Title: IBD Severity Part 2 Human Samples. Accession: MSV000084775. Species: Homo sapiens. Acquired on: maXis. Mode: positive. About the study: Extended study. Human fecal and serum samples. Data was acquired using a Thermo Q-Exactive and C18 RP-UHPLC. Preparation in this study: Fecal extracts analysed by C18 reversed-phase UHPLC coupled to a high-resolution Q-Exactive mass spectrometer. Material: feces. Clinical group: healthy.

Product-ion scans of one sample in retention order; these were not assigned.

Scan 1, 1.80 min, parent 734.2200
Masse 115.0360, Int. 10 / Masse 599.5105, Int. 5 / Masse 644.0095, Int. 100 / Masse 645.0219, Int. 19 / Masse 734.2269, Int. 8.

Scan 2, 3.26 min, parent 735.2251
Masse 98.9740, Int. 8 / Masse 158.9942, Int. 16 / Masse 177.0078, Int. 10 / Masse 501.1807, Int. 12 / Masse 525.1833, Int. 8 / Masse 543.1857, Int. 49 / Masse 544.1937, Int. 14 / Masse 545.1698, Int. 7 / Masse 569.1669, Int. 37 / Masse 570.1766, Int. 8 / Masse 587.1798, Int. 100 / Masse 588.1835, Int. 46 / Masse 589.1876, Int. 7 / Masse 645.2234, Int. 13 / Masse 689.2144, Int. 22 / Masse 690.2114, Int. 8 / Masse 707.2228, Int. 14 / Masse 708.2180, Int. 9.

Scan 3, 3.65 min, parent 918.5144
Masse 432.3462, Int. 1 / Masse 433.3516, Int. 1 / Masse 434.3524, Int. 1 / Masse 628.5663, Int. 1 / Masse 900.4676, Int. 1 / Masse 900.5193, Int. 2 / Masse 901.5121, Int. 2 / Masse 918.5059, Int. 100.

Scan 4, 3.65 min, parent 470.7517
Masse 162.1265, Int. 2 / Masse 452.7328, Int. 8 / Masse 453.2346, Int. 2 / Masse 453.7356, Int. 3 / Masse 461.5363, Int. 3 / Masse 461.7461, Int. 35 / Masse 462.2423, Int. 30 / Masse 462.7483, Int. 3 / Masse 470.7465, Int. 100.

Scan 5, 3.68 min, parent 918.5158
Masse 414.3372, Int. 4 / Masse 902.5063, Int. 4 / Masse 918.5032, Int. 100.

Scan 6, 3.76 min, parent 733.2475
Masse 343.1955, Int. 25 / Masse 352.0838, Int. 12 / Masse 493.2213, Int. 15 / Masse 511.2357, Int. 45 / Masse 512.2327, Int. 12 / Masse 555.2255, Int. 37 / Masse 556.2261, Int. 15 / Masse 593.0740, Int. 13 / Masse 613.1907, Int. 16 / Masse 631.2142, Int. 100 / Masse 632.2184, Int. 39 / Masse 644.0104, Int. 54 / Masse 691.2957, Int. 33 / Masse 692.2953, Int. 21.

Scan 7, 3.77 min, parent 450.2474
Masse 151.0090, Int. 5 / Masse 272.9486, Int. 3 / Masse 305.1107, Int. 4 / Masse 314.0772, Int. 3 / Masse 364.0396, Int. 5 / Masse 447.2339, Int. 8 / Masse 450.2437, Int. 100.

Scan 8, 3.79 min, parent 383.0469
Masse 117.0325, Int. 6 / Masse 137.0588, Int. 9 / Masse 145.0287, Int. 14 / Masse 149.0595, Int. 14 / Masse 153.0176, Int. 100 / Masse 154.0237, Int. 7 / Masse 163.0369, Int. 7 / Masse 177.0552, Int. 81 / Masse 178.0581, Int. 10 / Masse 179.0354, Int. 13 / Masse 285.0753, Int. 6 / Masse 303.0867, Int. 27.

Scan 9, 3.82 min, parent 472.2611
Masse 133.0869, Int. 3 / Masse 135.1190, Int. 2 / Masse 148.0606, Int. 1 / Masse 177.1154, Int. 2 / Masse 344.1720, Int. 2 / Masse 345.1703, Int. 3 / Masse 346.1787, Int. 1 / Masse 400.9586, Int. 2 / Masse 408.9846, Int. 2 / Masse 469.2487, Int. 10 / Masse 469.7497, Int. 5 / Masse 470.2499, Int. 3 / Masse 472.2562, Int. 100.

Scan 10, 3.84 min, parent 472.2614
Masse 322.0247, Int. 4 / Masse 343.1677, Int. 4 / Masse 386.6595, Int. 3 / Masse 426.9640, Int. 4 / Masse 469.2408, Int. 5 / Masse 469.7511, Int. 5 / Masse 472.2555, Int. 100.

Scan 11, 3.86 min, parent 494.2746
Masse 133.0856, Int. 1 / Masse 144.0740, Int. 1 / Masse 166.0862, Int. 2 / Masse 188.1033, Int. 2 / Masse 221.1398, Int. 1 / Masse 398.2912, Int. 1 / Masse 463.9484, Int. 1 / Masse 491.2609, Int. 6 / Masse 491.7602, Int. 1 / Masse 492.2680, Int. 2 / Masse 494.2697, Int. 100.

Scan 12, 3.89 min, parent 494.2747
Masse 127.0430, Int. 4 / Masse 166.0856, Int. 5 / Masse 177.1121, Int. 5 / Masse 220.9308, Int. 5 / Masse 301.1609, Int. 3 / Masse 356.9112, Int. 4 / Masse 364.1164, Int. 4 / Masse 423.3349, Int. 4 / Masse 491.2618, Int. 6 / Masse 491.7597, Int. 4 / Masse 494.2677, Int. 100.

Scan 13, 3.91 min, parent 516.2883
Masse 89.0574, Int. 1 / Masse 133.0861, Int. 2 / Masse 144.0753, Int. 1 / Masse 177.1135, Int. 1 / Masse 221.1315, Int. 1 / Masse 232.1320, Int. 1 / Masse 426.9604, Int. 1 / Masse 450.1258, Int. 1 / Masse 495.2961, Int. 1 / Masse 499.2364, Int. 1 / Masse 513.2749, Int. 4 / Masse 513.7808, Int. 3 / Masse 514.2812, Int. 1 / Masse 516.2831, Int. 100.

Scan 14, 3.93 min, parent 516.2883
Masse 89.0591, Int. 3 / Masse 133.0878, Int. 2 / Masse 144.0797, Int. 2 / Masse 342.6501, Int. 2 / Masse 406.0209, Int. 2 / Masse 495.3017, Int. 2 / Masse 513.2764, Int. 6 / Masse 516.2834, Int. 100.

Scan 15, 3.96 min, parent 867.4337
Masse 166.0856, Int. 4 / Masse 180.1006, Int. 16 / Masse 275.0927, Int. 4 / Masse 303.1702, Int. 23 / Masse 440.1788, Int. 100 / Masse 441.1798, Int. 28 / Masse 565.2629, Int. 29 / Masse 566.2593, Int. 7 / Masse 593.3334, Int. 9 / Masse 867.4246, Int. 16.

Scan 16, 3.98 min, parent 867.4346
Masse 180.1010, Int. 7 / Masse 291.1672, Int. 9 / Masse 303.1691, Int. 30 / Masse 304.1737, Int. 6 / Masse 440.1780, Int. 100 / Masse 441.1797, Int. 16 / Masse 442.1881, Int. 9 / Masse 565.2618, Int. 21 / Masse 566.2703, Int. 10 / Masse 867.4241, Int. 8.

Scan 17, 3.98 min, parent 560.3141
Masse 89.0608, Int. 2 / Masse 133.0859, Int. 2 / Masse 166.0899, Int. 2 / Masse 177.1106, Int. 1 / Masse 188.1021, Int. 2 / Masse 287.1634, Int. 1 / Masse 344.1500, Int. 1 / Masse 415.8760, Int. 1 / Masse 525.0334, Int. 1 / Masse 557.3036, Int. 6 / Masse 557.8109, Int. 3 / Masse 558.3063, Int. 3 / Masse 558.8100, Int. 1 / Masse 560.3096, Int. 100.

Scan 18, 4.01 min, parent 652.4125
Masse 123.0802, Int. 11 / Masse 135.0791, Int. 41 / Masse 147.0804, Int. 14 / Masse 149.0940, Int. 10 / Masse 273.2218, Int. 100 / Masse 274.2209, Int. 33 / Masse 329.2431, Int. 7 / Masse 366.2953, Int. 7 / Masse 383.2921, Int. 10 / Masse 384.2927, Int. 12 / Masse 395.2958, Int. 23 / Masse 396.2939, Int. 9 / Masse 412.3223, Int. 85 / Masse 413.3263, Int. 39 / Masse 443.3158, Int. 84 / Masse 444.3200, Int. 29 / Masse 472.3474, Int. 22 / Masse 473.3408, Int. 13.

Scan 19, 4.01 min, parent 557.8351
Masse 89.0591, Int. 58 / Masse 133.0864, Int. 100 / Masse 144.0752, Int. 73 / Masse 166.0875, Int. 51 / Masse 188.1039, Int. 42 / Masse 344.1021, Int. 37 / Masse 423.0875, Int. 51 / Masse 439.9207, Int. 37 / Masse 447.0590, Int. 35 / Masse 485.4167, Int. 33 / Masse 521.2274, Int. 32 / Masse 527.7568, Int. 37.

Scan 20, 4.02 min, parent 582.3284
Masse 89.0584, Int. 1 / Masse 133.0851, Int. 1 / Masse 166.0895, Int. 2 / Masse 188.1003, Int. 1 / Masse 273.2204, Int. 1 / Masse 417.3382, Int. 1 / Masse 554.9254, Int. 1 / Masse 579.3151, Int. 5 / Masse 579.4010, Int. 1 / Masse 579.8149, Int. 1 / Masse 580.3132, Int. 2 / Masse 580.8246, Int. 1 / Masse 582.3223, Int. 100.

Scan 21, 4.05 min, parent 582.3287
Masse 89.0591, Int. 1 / Masse 124.0764, Int. 1 / Masse 133.0841, Int. 2 / Masse 166.0890, Int. 1 / Masse 188.1006, Int. 1 / Masse 221.1321, Int. 1 / Masse 232.1212, Int. 1 / Masse 482.7063, Int. 1 / Masse 506.2328, Int. 1 / Masse 558.0129, Int. 1 / Masse 569.3417, Int. 1 / Masse 579.3157, Int. 4 / Masse 579.4005, Int. 1 / Masse 579.8138, Int. 3 / Masse 580.2698, Int. 1 / Masse 580.3094, Int. 1 / Masse 580.3513, Int. 1 / Masse 582.3216, Int. 100.

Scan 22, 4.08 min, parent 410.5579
Masse 133.0902, Int. 49 / Masse 161.0651, Int. 39 / Masse 183.0732, Int. 38 / Masse 196.0828, Int. 33 / Masse 233.0686, Int. 34 / Masse 350.1861, Int. 43 / Masse 359.2456, Int. 33 / Masse 363.1648, Int. 40 / Masse 370.8826, Int. 44 / Masse 408.8807, Int. 100.

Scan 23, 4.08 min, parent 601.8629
Masse 133.0838, Int. 80 / Masse 144.0772, Int. 100 / Masse 146.0921, Int. 36 / Masse 166.0869, Int. 61 / Masse 177.1100, Int. 67 / Masse 188.1015, Int. 72 / Masse 210.1126, Int. 65 / Masse 221.1347, Int. 41 / Masse 254.1367, Int. 32 / Masse 289.1712, Int. 24 / Masse 309.1893, Int. 37 / Masse 524.7968, Int. 30 / Masse 595.3394, Int. 23.

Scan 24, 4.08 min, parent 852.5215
Masse 158.9629, Int. 5 / Masse 566.5939, Int. 5 / Masse 594.7651, Int. 5 / Masse 622.0421, Int. 9 / Masse 644.0017, Int. 7 / Masse 851.0127, Int. 7 / Masse 852.5093, Int. 100.

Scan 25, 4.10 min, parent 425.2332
Masse 233.0659, Int. 18 / Masse 301.1533, Int. 17 / Masse 360.1642, Int. 19 / Masse 394.1035, Int. 14 / Masse 423.2229, Int. 100 / Masse 425.2272, Int. 88.

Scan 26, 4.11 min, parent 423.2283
Masse 152.0589, Int. 10 / Masse 177.1100, Int. 16 / Masse 277.0939, Int. 14 / Masse 301.1507, Int. 25 / Masse 423.2223, Int. 100.

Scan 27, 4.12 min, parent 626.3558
Masse 133.0857, Int. 6 / Masse 622.0190, Int. 6 / Masse 623.0333, Int. 100 / Masse 624.0333, Int. 28 / Masse 626.3481, Int. 100.

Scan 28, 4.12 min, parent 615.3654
Masse 89.0596, Int. 7 / Masse 133.0836, Int. 9 / Masse 166.0910, Int. 12 / Masse 177.1118, Int. 7 / Masse 188.1030, Int. 6 / Masse 210.1142, Int. 4 / Masse 365.1469, Int. 14 / Masse 490.2257, Int. 8 / Masse 613.2983, Int. 100.

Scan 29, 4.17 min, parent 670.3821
Masse 89.0596, Int. 4 / Masse 133.0865, Int. 4 / Masse 133.1174, Int. 1 / Masse 144.0775, Int. 1 / Masse 166.0894, Int. 3 / Masse 177.1103, Int. 2 / Masse 232.1251, Int. 1 / Masse 557.7773, Int. 1 / Masse 622.0355, Int. 3 / Masse 658.2939, Int. 1 / Masse 667.3638, Int. 3 / Masse 667.8901, Int. 3 / Masse 668.3726, Int. 2 / Masse 670.3743, Int. 100.

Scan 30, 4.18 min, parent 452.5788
Masse 89.0599, Int. 18 / Masse 128.0732, Int. 18 / Masse 144.0775, Int. 53 / Masse 224.9753, Int. 16 / Masse 274.9368, Int. 14 / Masse 310.9242, Int. 15 / Masse 315.1586, Int. 16 / Masse 375.7026, Int. 14 / Masse 431.3305, Int. 28 / Masse 432.3362, Int. 100 / Masse 450.3096, Int. 14.

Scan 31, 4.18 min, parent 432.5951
Masse 73.0254, Int. 6 / Masse 80.0532, Int. 6 / Masse 85.0669, Int. 6 / Masse 89.0589, Int. 18 / Masse 90.0633, Int. 7 / Masse 102.0665, Int. 10 / Masse 124.0803, Int. 8 / Masse 128.0691, Int. 7 / Masse 155.0989, Int. 9 / Masse 177.1103, Int. 7 / Masse 237.1061, Int. 6 / Masse 307.9166, Int. 6 / Masse 316.1580, Int. 6 / Masse 430.3321, Int. 100.

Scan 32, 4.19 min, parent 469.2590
Masse 89.0574, Int. 7 / Masse 133.0856, Int. 8 / Masse 166.0928, Int. 3 / Masse 177.1102, Int. 3 / Masse 205.0531, Int. 3 / Masse 411.2311, Int. 3 / Masse 430.3253, Int. 3 / Masse 431.3315, Int. 3 / Masse 466.2356, Int. 4 / Masse 467.2494, Int. 34 / Masse 469.2548, Int. 100.

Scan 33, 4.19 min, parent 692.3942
Masse 133.0855, Int. 10 / Masse 166.0870, Int. 3 / Masse 177.1075, Int. 2 / Masse 232.1298, Int. 3 / Masse 298.1754, Int. 2 / Masse 689.3768, Int. 4 / Masse 689.9059, Int. 5 / Masse 690.3958, Int. 4 / Masse 692.3879, Int. 100.

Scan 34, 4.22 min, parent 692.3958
Masse 155.0973, Int. 6 / Masse 177.1104, Int. 16 / Masse 221.1405, Int. 9 / Masse 226.9479, Int. 6 / Masse 581.4052, Int. 4 / Masse 668.5052, Int. 4 / Masse 689.3808, Int. 6 / Masse 692.3890, Int. 100.

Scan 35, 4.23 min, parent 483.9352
Masse 166.0884, Int. 6 / Masse 177.1111, Int. 5 / Masse 188.1046, Int. 4 / Masse 192.1101, Int. 3 / Masse 257.9660, Int. 4 / Masse 445.2330, Int. 3 / Masse 456.7057, Int. 4 / Masse 481.9236, Int. 47 / Masse 482.2569, Int. 43 / Masse 483.9304, Int. 100.

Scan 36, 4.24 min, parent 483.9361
Masse 221.1362, Int. 4 / Masse 382.9214, Int. 4 / Masse 470.2106, Int. 4 / Masse 481.9250, Int. 32 / Masse 482.2586, Int. 18 / Masse 483.9310, Int. 100.

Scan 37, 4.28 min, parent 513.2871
Masse 166.0860, Int. 6 / Masse 210.1117, Int. 5 / Masse 388.8784, Int. 4 / Masse 408.2543, Int. 5 / Masse 480.3230, Int. 5 / Masse 511.2715, Int. 35 / Masse 511.6083, Int. 29 / Masse 513.2844, Int. 100.

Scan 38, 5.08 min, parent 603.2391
Masse 177.0522, Int. 5 / Masse 311.0823, Int. 9 / Masse 328.0792, Int. 22 / Masse 329.0882, Int. 54 / Masse 330.0948, Int. 19 / Masse 406.1315, Int. 13 / Masse 407.1229, Int. 4 / Masse 453.1691, Int. 17 / Masse 478.1564, Int. 5 / Masse 479.1574, Int. 100 / Masse 480.1635, Int. 51 / Masse 481.1615, Int. 17 / Masse 603.2334, Int. 51.

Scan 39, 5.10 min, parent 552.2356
Masse 136.9210, Int. 8 / Masse 163.1467, Int. 7 / Masse 201.1611, Int. 17 / Masse 349.0603, Int. 8 / Masse 395.2242, Int. 87 / Masse 396.2265, Int. 39 / Masse 413.2338, Int. 76 / Masse 414.2372, Int. 32 / Masse 431.2459, Int. 36 / Masse 432.2498, Int. 12 / Masse 475.1872, Int. 10 / Masse 493.1923, Int. 100 / Masse 494.1943, Int. 30 / Masse 495.1946, Int. 7 / Masse 511.2043, Int. 88 / Masse 512.2042, Int. 25 / Masse 529.2133, Int. 29 / Masse 530.2222, Int. 9.

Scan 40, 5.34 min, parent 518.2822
Masse 187.1502, Int. 6 / Masse 255.2116, Int. 6 / Masse 382.8640, Int. 6 / Masse 395.2192, Int. 22 / Masse 396.2270, Int. 8 / Masse 413.2377, Int. 65 / Masse 414.2410, Int. 6 / Masse 417.2258, Int. 7 / Masse 431.2497, Int. 100 / Masse 432.2173, Int. 7 / Masse 432.2503, Int. 27 / Masse 433.2551, Int. 9 / Masse 449.2598, Int. 79 / Masse 450.2588, Int. 21 / Masse 467.2661, Int. 87 / Masse 468.2731, Int. 43 / Masse 469.2695, Int. 14.

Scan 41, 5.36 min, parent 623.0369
Masse 125.9889, Int. 4 / Masse 289.9455, Int. 4 / Masse 331.9500, Int. 6 / Masse 353.9569, Int. 4 / Masse 391.9749, Int. 4 / Masse 393.9680, Int. 13 / Masse 395.9633, Int. 6 / Masse 413.9816, Int. 7 / Masse 415.9772, Int. 7 / Masse 455.9868, Int. 12 / Masse 457.9848, Int. 4 / Masse 475.9932, Int. 19 / Masse 477.9904, Int. 32 / Masse 478.9938, Int. 4 / Masse 540.0071, Int. 84 / Masse 541.0114, Int. 11 / Masse 558.0150, Int. 30 / Masse 623.0314, Int. 100.

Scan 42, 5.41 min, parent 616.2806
Masse 136.9203, Int. 33 / Masse 154.9321, Int. 25 / Masse 164.9191, Int. 19 / Masse 177.9476, Int. 27 / Masse 195.9547, Int. 19 / Masse 202.0817, Int. 23 / Masse 213.9664, Int. 39 / Masse 313.1541, Int. 23 / Masse 395.2287, Int. 64 / Masse 413.2348, Int. 100 / Masse 414.2408, Int. 25 / Masse 431.2443, Int. 29 / Masse 493.1961, Int. 65 / Masse 494.1925, Int. 26 / Masse 511.2034, Int. 58 / Masse 512.2069, Int. 40 / Masse 540.0111, Int. 33 / Masse 558.0104, Int. 19.

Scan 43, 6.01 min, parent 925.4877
Masse 268.9728, Int. 2 / Masse 925.4779, Int. 100.

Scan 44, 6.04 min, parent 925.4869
Masse 406.9331, Int. 5 / Masse 922.0016, Int. 10 / Masse 925.4771, Int. 100.

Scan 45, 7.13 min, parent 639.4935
Masse 321.2110, Int. 17 / Masse 339.2214, Int. 77 / Masse 340.2234, Int. 18 / Masse 357.2298, Int. 100 / Masse 358.2360, Int. 23 / Masse 375.2420, Int. 52 / Masse 376.2442, Int. 11 / Masse 639.4935, Int. 17.

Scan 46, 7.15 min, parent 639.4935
Masse 321.2079, Int. 16 / Masse 322.2050, Int. 5 / Masse 339.2187, Int. 58 / Masse 340.2236, Int. 17 / Masse 341.2245, Int. 5 / Masse 357.2320, Int. 100 / Masse 358.2324, Int. 31 / Masse 375.2407, Int. 41 / Masse 376.2459, Int. 5 / Masse 639.4844, Int. 28.

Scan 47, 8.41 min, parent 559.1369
Masse 226.0434, Int. 3 / Masse 251.1351, Int. 3 / Masse 287.0085, Int. 2 / Masse 299.0673, Int. 2 / Masse 300.0627, Int. 2 / Masse 301.0582, Int. 3 / Masse 357.0581, Int. 2 / Masse 559.1307, Int. 100.

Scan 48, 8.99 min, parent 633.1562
Masse 73.0475, Int. 1 / Masse 184.8891, Int. 1 / Masse 223.0697, Int. 2 / Masse 225.0632, Int. 1 / Masse 244.8440, Int. 1 / Masse 282.0534, Int. 1 / Masse 283.0516, Int. 1 / Masse 285.0131, Int. 1 / Masse 300.0654, Int. 1 / Masse 301.0605, Int. 2 / Masse 346.7905, Int. 1 / Masse 355.0667, Int. 3 / Masse 356.0720, Int. 3 / Masse 357.0659, Int. 4 / Masse 358.0682, Int. 1 / Masse 361.0255, Int. 1 / Masse 373.0955, Int. 2 / Masse 633.1503, Int. 100.

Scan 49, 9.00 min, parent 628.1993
Masse 73.0462, Int. 8 / Masse 168.0544, Int. 8 / Masse 207.0333, Int. 8 / Masse 223.0640, Int. 63 / Masse 224.0596, Int. 10 / Masse 225.0401, Int. 10 / Masse 225.0564, Int. 14 / Masse 226.0367, Int. 10 / Masse 281.0479, Int. 23 / Masse 282.0535, Int. 9 / Masse 285.0074, Int. 24 / Masse 299.0605, Int. 29 / Masse 355.0699, Int. 100 / Masse 356.0726, Int. 40 / Masse 357.0649, Int. 9 / Masse 359.0288, Int. 17 / Masse 371.1035, Int. 29 / Masse 429.0851, Int. 10.

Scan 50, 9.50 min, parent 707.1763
Masse 83.0865, Int. 1 / Masse 184.8898, Int. 1 / Masse 224.0642, Int. 1 / Masse 225.0587, Int. 1 / Masse 266.9948, Int. 1 / Masse 284.8189, Int. 1 / Masse 285.0111, Int. 1 / Masse 286.0085, Int. 1 / Masse 299.0629, Int. 2 / Masse 301.0704, Int. 1 / Masse 355.0685, Int. 4 / Masse 356.0704, Int. 1 / Masse 357.0645, Int. 2 / Masse 358.0684, Int. 1 / Masse 359.0318, Int. 1 / Masse 360.0249, Int. 1 / Masse 429.0923, Int. 1 / Masse 707.1693, Int. 100.

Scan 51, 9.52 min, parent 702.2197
Masse 184.8869, Int. 14 / Masse 223.0640, Int. 39 / Masse 225.0408, Int. 18 / Masse 242.8453, Int. 13 / Masse 281.0508, Int. 20 / Masse 285.0062, Int. 29 / Masse 297.0825, Int. 16 / Masse 299.0630, Int. 40 / Masse 355.0713, Int. 100 / Masse 356.0715, Int. 22 / Masse 357.0668, Int. 23 / Masse 359.0273, Int. 32 / Masse 360.0308, Int. 18 / Masse 361.0220, Int. 13 / Masse 371.0991, Int. 16 / Masse 373.1037, Int. 17 / Masse 429.0894, Int. 21 / Masse 445.1157, Int. 14.

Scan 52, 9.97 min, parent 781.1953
Masse 73.0473, Int. 3 / Masse 223.0625, Int. 5 / Masse 224.0678, Int. 3 / Masse 225.0625, Int. 2 / Masse 281.0534, Int. 4 / Masse 300.0613, Int. 3 / Masse 355.0684, Int. 9 / Masse 356.0711, Int. 9 / Masse 357.0676, Int. 7 / Masse 371.0997, Int. 5 / Masse 372.0991, Int. 4 / Masse 373.0974, Int. 4 / Masse 416.0454, Int. 3 / Masse 429.0823, Int. 4 / Masse 430.0832, Int. 4 / Masse 431.0840, Int. 3 / Masse 446.1180, Int. 3 / Masse 781.1863, Int. 100.

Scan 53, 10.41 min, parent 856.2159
Masse 223.0627, Int. 16 / Masse 300.0615, Int. 12 / Masse 343.0135, Int. 6 / Masse 355.0708, Int. 23 / Masse 356.0694, Int. 32 / Masse 357.0675, Int. 28 / Masse 358.0663, Int. 12 / Masse 359.0210, Int. 7 / Masse 360.0287, Int. 7 / Masse 371.0998, Int. 25 / Masse 372.1019, Int. 22 / Masse 373.0963, Int. 16 / Masse 374.1003, Int. 13 / Masse 430.0820, Int. 8 / Masse 431.0879, Int. 12 / Masse 432.0899, Int. 10 / Masse 447.1208, Int. 8 / Masse 856.2101, Int. 100.

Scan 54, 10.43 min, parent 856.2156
Masse 223.0634, Int. 16 / Masse 224.0692, Int. 9 / Masse 297.0819, Int. 9 / Masse 299.0655, Int. 19 / Masse 355.0711, Int. 48 / Masse 356.0692, Int. 32 / Masse 357.0674, Int. 37 / Masse 358.0695, Int. 22 / Masse 359.0302, Int. 10 / Masse 360.0274, Int. 11 / Masse 371.0981, Int. 18 / Masse 372.1017, Int. 12 / Masse 373.0943, Int. 10 / Masse 429.1003, Int. 9 / Masse 430.1003, Int. 14 / Masse 432.0917, Int. 9 / Masse 447.1184, Int. 16 / Masse 856.2126, Int. 100.

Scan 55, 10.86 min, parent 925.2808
Masse 223.0646, Int. 11 / Masse 239.0936, Int. 8 / Masse 281.0529, Int. 15 / Masse 297.0833, Int. 24 / Masse 355.0692, Int. 100 / Masse 356.0694, Int. 36 / Masse 357.0677, Int. 13 / Masse 359.0247, Int. 44 / Masse 371.1008, Int. 87 / Masse 372.1039, Int. 22 / Masse 373.1023, Int. 18 / Masse 429.0877, Int. 42 / Masse 430.0861, Int. 14 / Masse 431.0864, Int. 12 / Masse 445.1171, Int. 33 / Masse 446.1227, Int. 17 / Masse 447.1179, Int. 18 / Masse 448.1190, Int. 11.

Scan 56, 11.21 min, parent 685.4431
Masse 685.4368, Int. 100.

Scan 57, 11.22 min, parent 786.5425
Masse 122.0953, Int. 34 / Masse 124.0864, Int. 100 / Masse 125.0888, Int. 6 / Masse 132.9890, Int. 6 / Masse 148.9817, Int. 6 / Masse 194.1295, Int. 5 / Masse 226.9530, Int. 21 / Masse 365.1585, Int. 5 / Masse 495.2710, Int. 5 / Masse 551.3299, Int. 17 / Masse 563.3651, Int. 7 / Masse 607.3979, Int. 20 / Masse 608.3973, Int. 9 / Masse 663.4633, Int. 21 / Masse 664.4546, Int. 10 / Masse 783.6378, Int. 5 / Masse 784.2012, Int. 11.

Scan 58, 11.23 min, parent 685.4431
Masse 685.4365, Int. 100.

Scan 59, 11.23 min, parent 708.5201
Masse 123.0411, Int. 5 / Masse 200.9511, Int. 6 / Masse 439.2082, Int. 9 / Masse 495.2672, Int. 51 / Masse 496.2598, Int. 16 / Masse 551.3281, Int. 91 / Masse 552.3303, Int. 28 / Masse 553.3359, Int. 10 / Masse 607.3931, Int. 100 / Masse 608.3906, Int. 55 / Masse 609.3912, Int. 12 / Masse 663.4552, Int. 89 / Masse 664.4576, Int. 52 / Masse 665.4714, Int. 11 / Masse 666.4611, Int. 5.

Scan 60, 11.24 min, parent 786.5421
Masse 122.0966, Int. 23 / Masse 124.0861, Int. 100 / Masse 125.0887, Int. 5 / Masse 216.9266, Int. 6 / Masse 226.9567, Int. 7 / Masse 473.0125, Int. 5 / Masse 551.3286, Int. 29 / Masse 552.3348, Int. 9 / Masse 607.3887, Int. 28 / Masse 608.3934, Int. 12 / Masse 609.4017, Int. 7 / Masse 663.4510, Int. 32 / Masse 664.4628, Int. 16 / Masse 665.4619, Int. 6.
